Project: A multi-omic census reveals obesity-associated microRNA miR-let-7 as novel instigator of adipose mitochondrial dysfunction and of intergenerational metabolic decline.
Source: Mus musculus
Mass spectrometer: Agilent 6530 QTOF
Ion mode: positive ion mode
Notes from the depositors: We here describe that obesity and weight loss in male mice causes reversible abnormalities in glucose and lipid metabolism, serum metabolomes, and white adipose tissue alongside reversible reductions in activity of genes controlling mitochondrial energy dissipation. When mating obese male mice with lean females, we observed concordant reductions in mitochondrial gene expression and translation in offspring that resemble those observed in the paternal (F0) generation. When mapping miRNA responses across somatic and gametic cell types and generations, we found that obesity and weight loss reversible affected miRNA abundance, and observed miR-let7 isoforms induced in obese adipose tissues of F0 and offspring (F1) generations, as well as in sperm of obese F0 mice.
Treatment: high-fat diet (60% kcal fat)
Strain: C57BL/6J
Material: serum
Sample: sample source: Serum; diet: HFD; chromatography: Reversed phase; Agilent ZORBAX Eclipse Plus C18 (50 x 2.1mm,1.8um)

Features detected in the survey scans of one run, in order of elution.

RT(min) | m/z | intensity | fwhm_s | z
1.33 | 894.369 | 6.7e2 | 2 | -
1.33 | 443.060 | 1.4e3 | 2 | -
1.33 | 176.100 | 1.2e3 | 3 | -
1.33 | 633.066 | 1.1e3 | 2 | -
1.33 | 177.087 | 1.0e3 | 1 | -
1.33 | 258.107 | 1.0e3 | 3 | -
1.34 | 248.977 | 4.2e3 | 3 | -
1.34 | 275.027 | 3.5e3 | 2 | -
1.34 | 310.974 | 2.8e3 | 3 | -
1.34 | 157.012 | 2.8e3 | 2 | -
1.34 | 176.054 | 2.2e3 | 2 | -
1.34 | 250.977 | 1.2e3 | 3 | -
1.34 | 352.001 | 1.1e3 | 3 | -
1.35 | 303.031 | 4.2e3 | 1 | -
1.35 | 190.118 | 3.5e3 | 3 | -
1.35 | 373.057 | 1.8e3 | 2 | -
1.35 | 301.033 | 6.9e2 | 2 | -
1.35 | 185.041 | 1.7e3 | 2 | -
1.35 | 500.983 | 1.2e3 | 3 | -
1.35 | 325.014 | 8.7e2 | 2 | -
1.35 | 126.090 | 6.9e2 | 2 | -
1.36 | 578.118 | 2.7e3 | 2 | -
1.36 | 156.071 | 2.3e3 | 4 | -
1.36 | 270.964 | 1.9e3 | 2 | -
1.36 | 142.942 | 1.8e3 | 3 | -
1.36 | 143.118 | 1.7e3 | 3 | -
1.36 | 279.570 | 1.3e3 | 2 | -
1.36 | 198.091 | 1.2e3 | 2 | -
1.36 | 600.100 | 8.9e2 | 2 | -
1.36 | 150.977 | 1.2e3 | 2 | -
1.36 | 181.069 | 9.7e2 | 2 | -
1.36 | 246.058 | 8.4e2 | 2 | -
1.37 | 181.009 | 3.7e3 | 2 | -
1.37 | 63.045 | 2.9e3 | 2 | -
1.37 | 106.049 | 2.6e3 | 3 | -
1.37 | 233.984 | 2.3e3 | 3 | -
1.37 | 61.010 | 2.3e3 | 3 | -
1.37 | 151.157 | 1.7e3 | 2 | -
1.37 | 339.092 | 1.3e3 | 2 | -
1.37 | 164.921 | 1.2e3 | 2 | -
